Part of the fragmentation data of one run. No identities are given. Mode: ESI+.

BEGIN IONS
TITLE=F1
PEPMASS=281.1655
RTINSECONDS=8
121.027 43
122.030 32
123.034 30
149.022 566
150.026 745
151.027 999
205.083 42
206.084 48
207.091 182
281.164 303
END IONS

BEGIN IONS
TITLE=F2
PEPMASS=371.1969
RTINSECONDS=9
59.063 868
88.113 43
101.063 79
102.126 58
111.046 130
118.938 67
128.950 61
129.055 290
147.065 40
259.200 71
266.972 207
268.262 88
268.978 246
308.954 108
310.975 108
326.928 69
352.843 58
354.272 202
354.340 163
354.370 134
356.221 130
371.198 999
END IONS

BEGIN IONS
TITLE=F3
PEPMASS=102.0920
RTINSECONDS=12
60.045 999
60.081 185
102.088 849
END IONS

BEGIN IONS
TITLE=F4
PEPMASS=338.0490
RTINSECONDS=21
71.038 154
73.035 41
88.064 167
90.061 34
105.090 44
141.066 39
177.042 999
179.040 954
194.070 47
196.067 41
230.046 70
232.043 121
283.045 68
285.046 230
338.051 80
END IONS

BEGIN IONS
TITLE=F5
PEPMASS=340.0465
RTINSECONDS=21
71.038 100
73.035 62
88.064 116
90.061 52
105.090 35
177.043 338
179.040 999
181.037 343
232.042 69
234.042 65
285.046 88
287.044 163
340.046 91
END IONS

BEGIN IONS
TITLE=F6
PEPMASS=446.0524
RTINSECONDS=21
71.038 54
88.064 74
177.043 671
179.040 999
181.036 245
196.066 105
230.047 110
232.042 215
234.040 53
283.054 162
285.046 635
287.043 407
336.057 77
338.049 820
339.044 110
340.048 726
342.045 67
389.054 57
391.049 90
393.050 157
429.240 72
446.055 177
END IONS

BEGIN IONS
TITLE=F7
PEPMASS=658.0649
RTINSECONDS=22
112.895 999
114.893 410
136.938 391
262.757 365
268.831 493
270.827 561
276.902 247
292.875 953
294.873 652
308.850 286
316.917 364
318.717 317
320.719 491
336.685 284
478.653 430
500.695 271
502.701 315
524.741 253
526.545 468
560.643 300
584.506 343
622.211 578
END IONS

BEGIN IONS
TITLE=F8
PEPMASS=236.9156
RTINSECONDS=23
136.940 541
138.938 999
236.917 425
END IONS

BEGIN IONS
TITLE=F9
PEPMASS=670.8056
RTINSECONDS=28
136.940 133
176.877 183
218.942 112
234.918 114
292.875 181
294.874 425
294.929 105
310.843 109
316.922 255
332.893 126
392.904 428
425.130 335
427.127 94
474.850 378
490.819 166
490.878 103
572.778 94
572.818 572
572.890 247
610.741 130
610.767 258
670.809 999
END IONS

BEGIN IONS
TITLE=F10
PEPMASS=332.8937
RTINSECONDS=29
136.940 999
184.061 39
185.063 30
234.918 909
332.894 351
END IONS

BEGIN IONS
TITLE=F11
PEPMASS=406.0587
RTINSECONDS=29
105.070 149
106.072 105
121.064 98
122.069 57
214.049 32
240.982 41
255.965 93
268.127 59
269.127 73
302.033 51
346.021 377
371.260 32
387.953 36
389.185 999
406.060 805
END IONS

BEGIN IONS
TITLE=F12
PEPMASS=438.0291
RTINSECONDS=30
133.087 8
136.939 13
217.110 14
229.117 15
239.146 13
295.124 25
296.139 30
303.115 9
328.095 6
328.111 16
340.107 11
356.153 9
367.265 16
375.240 6
420.253 17
420.323 27
421.222 7
438.029 999
END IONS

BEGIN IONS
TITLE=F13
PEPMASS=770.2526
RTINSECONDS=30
384.077 134
425.136 999
770.249 192
END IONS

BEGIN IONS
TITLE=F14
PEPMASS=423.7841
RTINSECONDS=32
161.129 409
221.145 239
241.969 250
273.930 999
273.944 866
342.136 447
346.032 225
363.934 307
407.283 162
END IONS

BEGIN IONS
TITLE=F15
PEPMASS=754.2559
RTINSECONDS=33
340.254 33
368.102 109
409.160 125
425.134 999
453.163 328
454.168 129
END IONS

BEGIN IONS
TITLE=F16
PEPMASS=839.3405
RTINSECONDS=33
425.136 389
453.166 999
839.338 130
END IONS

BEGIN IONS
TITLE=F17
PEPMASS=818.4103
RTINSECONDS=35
119.085 106
281.139 53
387.180 255
404.205 198
415.212 999
432.238 570
818.412 412
END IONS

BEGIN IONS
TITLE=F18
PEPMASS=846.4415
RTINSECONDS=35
119.086 125
135.080 41
281.138 96
397.200 31
415.211 999
432.237 540
846.440 237
END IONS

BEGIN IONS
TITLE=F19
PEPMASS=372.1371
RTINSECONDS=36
120.083 39
149.071 87
150.090 78
182.063 286
297.146 79
330.127 999
372.138 894
END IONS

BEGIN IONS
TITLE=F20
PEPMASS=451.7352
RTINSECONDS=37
123.082 123
159.014 93
165.033 284
183.036 150
183.048 150
228.995 140
239.151 114
271.214 182
354.079 347
411.143 75
415.305 113
416.324 226
417.285 151
417.320 151
434.300 999
435.166 731
435.309 539
END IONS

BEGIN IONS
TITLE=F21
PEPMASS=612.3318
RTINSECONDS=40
181.102 37
198.127 959
438.195 38
453.169 56
454.168 41
552.139 325
612.334 999
END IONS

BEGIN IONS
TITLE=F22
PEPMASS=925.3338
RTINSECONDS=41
437.195 105
453.167 999
511.124 785
511.210 67
925.329 675
END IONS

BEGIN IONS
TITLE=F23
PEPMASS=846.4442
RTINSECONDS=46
119.086 95
281.139 73
415.211 999
432.238 369
846.441 183
END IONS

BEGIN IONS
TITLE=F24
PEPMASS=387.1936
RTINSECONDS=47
83.050 26
105.071 33
175.015 298
227.047 26
231.079 48
275.067 76
313.120 54
314.124 200
331.130 792
370.186 303
387.193 999
END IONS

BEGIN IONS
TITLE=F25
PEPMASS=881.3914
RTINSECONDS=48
453.167 238
467.182 999
881.389 246
END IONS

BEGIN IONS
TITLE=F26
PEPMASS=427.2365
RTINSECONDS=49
59.064 182
283.176 7
284.169 8
381.183 8
391.326 26
409.309 10
409.338 24
410.315 6
410.325 9
427.233 999
END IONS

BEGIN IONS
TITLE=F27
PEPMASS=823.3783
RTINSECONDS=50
407.181 57
408.184 59
409.172 503
409.241 35
437.194 999
438.200 98
439.200 92
453.170 310
454.169 124
455.168 327
823.382 877
END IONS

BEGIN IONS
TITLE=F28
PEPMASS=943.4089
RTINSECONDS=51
437.191 233
453.167 47
473.144 580
529.205 999
943.410 954
END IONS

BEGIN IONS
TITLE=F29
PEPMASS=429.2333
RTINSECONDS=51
59.063 63
83.051 13
91.057 12
105.068 10
119.086 237
129.054 13
133.067 10
133.102 205
149.095 32
257.054 23
309.167 56
313.121 237
331.136 11
369.016 16
369.184 318
387.336 16
394.276 12
429.235 999
END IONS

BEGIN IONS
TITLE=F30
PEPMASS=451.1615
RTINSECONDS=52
119.088 16
120.089 10
147.019 10
165.033 25
175.014 37
227.040 7
231.076 12
275.069 27
313.115 9
321.030 18
331.129 150
339.035 18
369.175 8
377.091 82
387.195 81
395.101 175
410.172 14
415.320 7
433.155 67
433.337 8
434.178 61
451.162 999
END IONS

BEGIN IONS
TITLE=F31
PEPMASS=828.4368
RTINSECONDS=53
119.085 147
263.128 139
397.201 861
414.227 999
415.211 434
432.220 52
432.239 127
432.262 56
437.191 80
438.194 90
828.434 367
END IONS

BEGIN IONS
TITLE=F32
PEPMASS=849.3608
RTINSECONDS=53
416.214 47
417.213 34
435.158 999
437.197 199
453.166 208
END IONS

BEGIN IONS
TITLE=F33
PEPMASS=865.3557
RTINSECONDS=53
434.184 65
437.193 320
451.152 671
451.204 555
453.169 999
467.171 34
469.174 54
481.211 62
495.209 31
865.358 360
END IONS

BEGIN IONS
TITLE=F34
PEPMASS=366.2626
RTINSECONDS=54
88.077 36
88.114 999
279.094 47
366.267 315
END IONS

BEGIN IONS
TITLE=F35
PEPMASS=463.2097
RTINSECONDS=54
59.063 150
179.066 12
315.223 11
349.242 34
365.147 44
380.958 16
381.096 19
381.114 72
381.141 12
399.333 31
403.135 12
403.216 16
409.315 56
421.186 12
422.180 78
426.233 12
427.317 78
433.198 17
445.341 67
446.251 13
446.299 13
463.213 999
END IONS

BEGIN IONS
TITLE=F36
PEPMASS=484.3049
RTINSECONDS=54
88.077 14
88.113 360
100.113 11
277.219 12
305.214 11
317.251 14
389.344 29
403.358 116
413.344 121
431.351 208
449.364 199
467.372 217
484.306 999
END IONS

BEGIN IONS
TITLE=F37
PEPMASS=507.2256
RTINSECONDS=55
111.094 73
331.132 108
363.255 48
377.091 68
387.194 55
395.102 218
425.171 52
433.149 99
445.137 47
451.164 999
489.353 52
490.351 43
507.228 229
END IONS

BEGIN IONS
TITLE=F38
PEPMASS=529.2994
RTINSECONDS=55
409.176 163
473.145 999
494.393 31
END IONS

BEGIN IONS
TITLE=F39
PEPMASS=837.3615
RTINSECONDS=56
423.159 564
437.196 30
453.166 999
495.214 129
837.362 309
END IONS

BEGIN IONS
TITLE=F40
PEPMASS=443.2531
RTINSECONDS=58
59.063 238
119.084 22
147.116 18
264.129 9
389.340 75
390.343 8
407.349 39
425.361 51
443.252 999
END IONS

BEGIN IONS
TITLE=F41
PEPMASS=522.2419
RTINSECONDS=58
105.070 74
260.993 36
265.110 65
337.023 78
385.164 76
393.085 349
449.149 999
505.221 534
522.245 558
END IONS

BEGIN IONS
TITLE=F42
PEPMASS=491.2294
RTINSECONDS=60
59.063 120
317.245 11
323.276 12
329.237 15
389.336 16
403.361 34
409.162 11
409.209 9
413.332 11
414.199 12
419.329 16
431.231 10
431.354 8
432.224 62
437.323 15
437.352 10
455.342 8
455.356 28
456.257 20
473.363 117
474.248 14
491.233 999
END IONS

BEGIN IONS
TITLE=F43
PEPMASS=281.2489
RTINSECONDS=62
65.042 30
121.027 41
122.029 40
123.035 68
133.064 78
135.078 50
149.022 576
150.026 854
151.027 999
205.082 44
206.088 63
207.091 204
245.227 38
263.234 50
281.247 277
END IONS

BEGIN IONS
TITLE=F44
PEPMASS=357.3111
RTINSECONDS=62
59.062 999
119.086 142
227.043 203
228.049 187
256.964 284
283.113 131
284.107 452
313.183 52
321.283 139
340.175 496
340.209 54
340.261 143
341.107 81
357.315 563
END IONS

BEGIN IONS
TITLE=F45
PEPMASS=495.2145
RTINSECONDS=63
104.107 13
184.072 125
185.076 26
312.269 8
435.162 36
435.230 6
459.372 8
477.313 28
477.344 5
477.406 5
495.213 999
END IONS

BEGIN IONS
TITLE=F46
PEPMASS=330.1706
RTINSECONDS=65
91.055 728
149.023 999
205.086 373
239.070 68
313.145 758
330.173 40
END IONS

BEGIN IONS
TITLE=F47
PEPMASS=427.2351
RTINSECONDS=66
59.062 165
88.112 17
119.088 48
133.070 8
149.023 9
159.110 32
188.117 7
329.129 9
409.325 14
427.235 999
END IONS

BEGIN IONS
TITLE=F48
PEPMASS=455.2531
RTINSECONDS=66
59.063 369
177.078 11
402.305 15
419.350 20
420.320 21
455.257 999
END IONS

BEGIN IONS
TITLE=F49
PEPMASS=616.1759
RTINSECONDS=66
405.358 8
425.328 6
459.270 15
459.301 8
465.168 6
498.148 10
498.171 5
556.016 7
557.166 101
580.324 5
581.407 7
581.460 5
598.170 6
599.433 60
599.497 7
614.217 11
616.175 999
END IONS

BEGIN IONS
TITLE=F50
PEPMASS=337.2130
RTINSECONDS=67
59.063 536
105.067 20
119.083 29
133.065 108
159.117 45
187.110 61
279.090 47
337.213 999
END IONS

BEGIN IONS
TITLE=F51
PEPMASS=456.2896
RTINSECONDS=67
59.062 520
60.065 84
60.086 51
88.114 296
98.095 84
119.086 107
135.090 49
156.136 999
235.208 128
253.222 56
263.135 49
270.244 99
375.332 137
385.307 53
397.196 209
397.224 54
398.251 60
403.312 83
421.342 240
439.243 63
439.333 55
439.348 221
END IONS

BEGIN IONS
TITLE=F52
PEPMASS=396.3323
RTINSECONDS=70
88.113 30
89.061 78
119.090 41
133.087 91
177.110 34
229.224 67
239.149 173
263.132 55
333.279 37
379.304 999
396.328 717
END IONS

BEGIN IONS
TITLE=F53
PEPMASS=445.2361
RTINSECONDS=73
59.062 164
88.114 12
95.083 9
133.059 11
185.114 34
271.144 15
273.154 36
400.968 12
428.335 97
445.240 999
END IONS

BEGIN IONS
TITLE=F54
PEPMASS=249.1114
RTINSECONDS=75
69.035 38
105.070 185
133.063 999
231.101 58
249.113 380
END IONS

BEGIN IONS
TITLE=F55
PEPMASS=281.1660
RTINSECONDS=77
121.028 39
122.031 50
149.022 570
150.026 726
151.028 999
206.088 53
207.090 162
263.235 71
281.166 155
END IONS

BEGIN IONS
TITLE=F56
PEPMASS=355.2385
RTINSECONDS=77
59.062 608
91.056 54
119.087 84
123.080 36
149.023 133
149.038 30
175.013 32
221.111 109
287.132 41
299.144 42
337.198 120
337.275 120
355.238 999
END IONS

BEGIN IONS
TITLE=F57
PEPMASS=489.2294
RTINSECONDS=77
59.062 242
74.097 13
119.084 49
120.089 23
135.077 27
136.077 10
136.084 7
177.089 7
249.111 9
281.138 9
282.135 12
345.297 16
375.120 11
415.209 20
416.217 112
431.179 17
436.384 12
471.350 24
472.281 214
489.227 999
END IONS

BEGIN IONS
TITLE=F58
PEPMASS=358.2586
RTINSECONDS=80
115.038 86
119.084 58
133.063 93
137.061 57
145.100 111
165.053 58
173.131 163
179.111 56
193.121 131
221.117 193
253.143 214
256.958 206
277.177 86
281.214 401
291.233 66
309.206 999
309.240 108
323.209 87
341.093 721
341.211 65
341.279 141
358.259 279
END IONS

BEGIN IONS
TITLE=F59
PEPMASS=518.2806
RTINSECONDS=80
88.114 680
119.084 95
146.978 262
159.065 69
184.078 59
240.101 49
313.267 389
313.286 130
415.218 149
415.313 64
419.357 48
441.317 132
459.220 245
459.248 999
469.245 68
475.220 69
483.366 121
483.394 52
500.308 70
500.360 88
501.260 53
501.349 53
END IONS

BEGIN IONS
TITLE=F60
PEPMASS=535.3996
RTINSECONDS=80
162.951 14
164.953 14
205.187 12
339.251 200
373.278 13
391.276 17
414.942 33
417.081 33
433.117 32
453.155 51
464.343 14
464.396 33
476.224 52
482.386 14
499.379 15
500.389 98
517.371 20
517.392 25
518.359 35
518.384 37
518.412 15
535.401 999
END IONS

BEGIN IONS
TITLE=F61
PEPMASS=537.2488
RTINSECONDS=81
59.061 97
243.186 66
259.203 38
347.281 35
370.275 36
379.292 37
389.355 37
403.365 47
406.303 156
457.348 90
465.368 40
466.384 94
479.194 144
483.386 41
484.387 52
501.391 126
501.423 95
502.398 270
519.382 112
519.413 171
520.410 347
537.253 999
END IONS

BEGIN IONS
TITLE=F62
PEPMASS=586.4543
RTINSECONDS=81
89.061 14
133.085 51
162.952 8
172.108 8
177.104 15
243.225 19
299.139 16
300.129 11
353.220 9
371.238 9
415.248 101
526.281 18
527.231 50
527.267 11
568.278 11
569.321 7
569.422 153
586.453 999
END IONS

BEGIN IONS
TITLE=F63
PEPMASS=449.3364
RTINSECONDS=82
59.063 94
223.051 44
224.054 53
272.213 38
280.120 57
319.046 33
320.049 59
336.180 36
375.105 82
376.117 220
413.336 41
431.353 67
432.178 999
END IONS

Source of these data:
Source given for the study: Homo sapiens
Method: reversed-phase LC-MS QTOF positive mode
Neuropathy: Neuropathy
Clinical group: Pre-diabetic
Project: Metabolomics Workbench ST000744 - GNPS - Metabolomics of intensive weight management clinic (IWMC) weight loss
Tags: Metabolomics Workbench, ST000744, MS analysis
